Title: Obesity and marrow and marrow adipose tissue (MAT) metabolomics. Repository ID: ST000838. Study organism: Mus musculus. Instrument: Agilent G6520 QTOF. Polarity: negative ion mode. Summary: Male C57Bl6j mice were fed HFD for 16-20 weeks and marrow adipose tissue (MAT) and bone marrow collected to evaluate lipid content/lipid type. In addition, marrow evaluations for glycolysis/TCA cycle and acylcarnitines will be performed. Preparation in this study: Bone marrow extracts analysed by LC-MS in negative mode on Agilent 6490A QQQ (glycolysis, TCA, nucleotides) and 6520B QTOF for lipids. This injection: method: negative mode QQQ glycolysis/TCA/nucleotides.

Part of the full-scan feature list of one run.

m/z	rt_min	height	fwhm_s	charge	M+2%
386.945	7.75	8.4e3	86	-	-
116.974	7.80	2.7e4	100	-	-
304.941	7.81	1.0e4	110	-	-
508.942	7.81	5.2e3	65	-	-
410.990	7.85	1.9e4	79	-	-
263.014	7.86	7.5e3	99	-	-
246.983	7.88	2.8e4	135	1	-
387.028	7.88	1.0e4	71	-	-
427.020	7.88	7.9e3	66	-	-
142.022	7.88	7.5e3	101	-	-
345.018	7.90	1.6e4	86	1	-
328.987	7.91	2.5e4	103	-	-
320.973	7.91	5.5e3	70	-	-
176.986	7.93	5.5e3	156	-	-
286.976	7.96	1.5e4	148	-	-
368.979	7.96	1.5e4	104	-	-
105.021	7.96	5.0e3	38	-	-
305.025	7.98	1.3e4	85	-	-
118.971	7.98	9.9e3	85	-	-
516.954	7.98	9.1e3	78	-	-
532.985	7.98	8.8e3	63	-	-
474.943	7.98	6.7e3	105	-	-
469.029	7.98	5.0e3	62	-	-
540.913	7.98	4.8e3	83	-	-
450.897	7.98	4.6e3	142	-	-
141.018	8.00	1.5e5	105	-	-
492.992	8.00	1.1e4	67	-	-
598.956	8.00	5.5e3	62	-	-
450.982	8.01	1.1e4	85	1	-
434.951	8.03	1.0e4	104	-	-
426.938	8.03	5.8e3	104	-	-
492.908	8.03	5.6e3	104	-	-
574.994	8.05	5.4e3	62	-	-
556.946	8.06	5.1e3	74	-	-
468.947	8.08	5.5e3	70	-	-
344.935	8.11	7.0e3	110	-	-
222.938	8.14	7.8e3	162	-	-
215.035	8.21	7.6e3	11	-	-
187.044	8.21	4.7e3	8	-	-
410.905	8.29	6.4e3	128	-	-
59.015	8.36	2.9e4	105	-	-
181.011	8.43	1.2e4	115	-	-
352.948	8.58	1.1e4	149	-	-
1048.608	8.58	4.9e3	108	-	-
392.940	8.59	7.8e3	145	-	-
434.868	8.59	5.1e3	181	-	-
204.973	8.63	1.1e4	189	-	-
612.800	8.63	7.7e3	60	-	-
824.727	8.63	6.6e3	47	-	-
458.910	8.63	5.3e3	151	-	-
816.716	8.63	5.3e3	180	-	-
718.763	8.63	5.1e3	46	-	-
1046.614	8.64	5.5e3	115	-	-
604.791	8.64	5.0e3	44	-	-
930.689	8.66	4.7e3	46	-	-
328.904	8.77	6.0e3	217	-	-
262.932	8.84	6.7e3	202	-	-
135.032	9.21	1.4e4	13	-	-
191.058	9.31	1.3e4	7	1	-
416.903	9.36	4.9e3	121	-	-
440.865	9.37	5.0e3	84	-	-
506.836	9.39	5.7e3	85	-	-
710.754	9.39	5.5e3	149	-	-
310.938	9.45	8.8e3	147	-	-
376.910	9.47	6.4e3	141	-	-
195.056	9.47	4.7e3	17	-	-
326.091	9.49	8.2e3	13	1	-
546.830	9.50	4.7e3	60	-	-
179.058	9.52	1.1e4	13	-	-
181.012	9.57	7.9e3	76	-	-
392.859	9.65	7.3e3	133	-	-
368.897	9.72	5.1e3	199	-	-
564.797	9.74	5.6e3	145	-	-
173.106	9.79	9.2e3	67	-	-
498.824	9.79	5.5e3	146	-	-
270.945	9.80	1.1e4	167	-	-
557.462	9.82	3.1e4	24	1	-
286.894	9.87	1.0e4	169	-	-
352.865	9.87	1.0e4	146	-	-
400.871	9.87	8.4e3	82	-	-
334.899	9.92	8.5e3	86	-	-
516.791	9.92	5.0e3	194	-	-
294.906	9.94	9.3e3	97	-	-
228.934	9.95	1.1e4	107	-	-
151.028	9.95	6.3e3	17	-	-
555.447	9.95	4.6e3	26	-	-
195.058	9.97	5.4e3	15	-	-
458.831	9.99	7.0e3	145	-	-
559.477	10.27	1.0e4	44	-	-
577.486	10.27	6.7e3	34	1	-
575.472	10.37	1.4e4	27	1	-
573.457	10.37	1.2e4	26	1	-
238.887	10.38	5.1e3	201	-	-
410.825	10.40	5.7e3	176	-	-
188.941	10.42	1.7e4	126	-	-
180.928	10.42	6.3e3	194	-	-
595.498	10.43	2.5e4	22	1	14
304.859	10.43	5.7e3	206	-	-
378.245	10.43	5.0e3	11	1	-
450.818	10.43	4.6e3	170	-	-
297.246	10.45	5.0e3	17	-	-
122.969	10.47	5.3e3	103	-	-
344.853	10.50	4.8e3	194	-	-
246.900	10.53	1.2e4	146	-	-
501.399	10.57	5.2e3	19	1	-
549.457	10.57	5.1e3	24	1	-
593.482	10.60	2.0e4	73	-	-
594.486	10.65	9.1e3	72	-	-
124.017	10.75	8.6e3	25	-	-
246.974	10.76	1.1e4	23	-	-
167.023	10.78	2.6e5	24	1	-
189.004	10.78	1.5e4	24	-	-
335.052	10.80	3.2e4	20	1	3
357.034	10.80	1.3e4	19	1	-
271.007	10.80	1.0e4	24	-	-
277.147	10.81	4.8e3	9	-	-
224.981	10.90	8.6e3	27	-	-
495.408	11.34	4.7e3	21	1	13
473.367	11.36	6.9e3	35	1	-
238.079	11.58	1.4e4	35	-	-
519.408	11.58	4.6e3	48	-	-
591.467	11.59	1.0e4	36	-	-
203.058	11.66	6.3e3	33	-	-
145.099	11.69	1.1e4	36	-	-
493.393	11.73	6.2e3	38	1	-
491.377	11.81	6.4e3	19	1	-
445.335	11.84	3.1e4	16	1	-
573.455	11.89	6.8e3	15	1	-
132.031	12.02	5.3e3	12	-	-
539.434	12.17	6.3e3	80	-	-
447.350	12.19	1.4e4	39	1	-
537.419	12.21	1.9e4	31	1	-
128.036	12.21	1.0e4	18	-	-
102.057	12.21	7.7e3	14	-	-
417.006	12.21	5.6e3	11	1	38
283.947	12.21	5.0e3	17	1	61
315.083	12.22	1.0e4	10	1	6
359.047	12.22	8.7e3	11	1	-
337.065	12.22	8.0e3	10	1	-
449.365	12.22	7.5e3	53	1	-
250.032	12.22	6.1e3	16	-	-
146.047	12.24	9.4e4	14	1	1
168.029	12.24	2.4e4	16	1	-
225.988	12.24	1.5e4	17	1	37
204.006	12.24	1.2e4	16	-	-
215.034	12.31	8.3e3	10	-	-
256.854	12.39	4.6e3	172	-	-
224.064	12.42	1.4e5	13	2	-
225.067	12.42	3.1e4	13	2	-
198.894	12.44	4.8e3	219	-	-
467.377	12.54	2.6e4	14	1	9
463.347	12.59	5.9e3	42	1	-
175.045	12.62	6.6e3	519	-	-
465.361	12.64	9.1e3	26	-	-
277.147	12.65	7.3e3	7	1	-
425.366	12.74	1.1e4	13	1	7
224.064	12.94	1.6e4	15	2	-
517.393	12.95	6.4e3	30	-	-
246.077	13.05	1.6e4	11	2	-
391.289	13.05	7.0e3	13	1	-
204.915	13.09	6.8e3	132	-	-
248.975	13.10	5.5e4	256	-	-
254.625	13.22	2.5e4	10	2	-
510.257	13.22	5.3e3	10	1	-
255.633	13.42	1.2e4	13	2	-
220.889	13.73	8.3e3	69	-	-
365.273	13.75	5.3e3	15	1	-
433.243	13.78	4.8e3	17	1	-
59.015	13.82	1.0e4	128	-	-
156.992	14.03	4.8e3	59	-	-
236.863	14.10	5.1e3	40	-	-
215.035	14.16	7.6e4	3	-	-
277.147	14.16	6.5e4	3	-	-
217.032	14.16	2.4e4	3	-	-
281.251	14.16	2.2e4	5	1	-
255.235	14.16	1.7e4	465	-	-
283.267	14.16	1.6e4	448	1	4
279.235	14.16	8.2e3	7	1	-
92.929	14.16	7.4e3	4	-	-
116.072	14.16	6.6e3	5	-	-
130.089	14.16	5.5e3	3	-	-
94.926	14.16	4.8e3	5	-	-
110.900	14.35	4.7e3	170	-	-
236.863	14.46	5.7e3	75	-	-
108.903	14.48	6.3e3	165	-	-
263.630	14.61	4.8e3	29	1	-
311.225	15.19	8.1e3	16	1	-
267.127	16.30	1.2e4	8	1	-
215.069	16.52	9.1e3	7	1	-
335.038	16.58	1.4e4	20	1	22
687.057	16.58	4.7e3	17	1	43
351.014	16.60	3.8e4	56	1	13
314.058	16.60	3.7e4	21	-	-
665.076	16.60	2.0e4	19	1	38
627.118	16.60	1.9e4	15	-	-
629.117	16.60	7.6e3	15	1	-
239.095	16.60	7.0e3	8	1	-
649.099	16.60	6.0e3	15	1	53
507.228	16.60	5.4e3	10	1	-
313.056	16.68	1.5e5	21	-	-
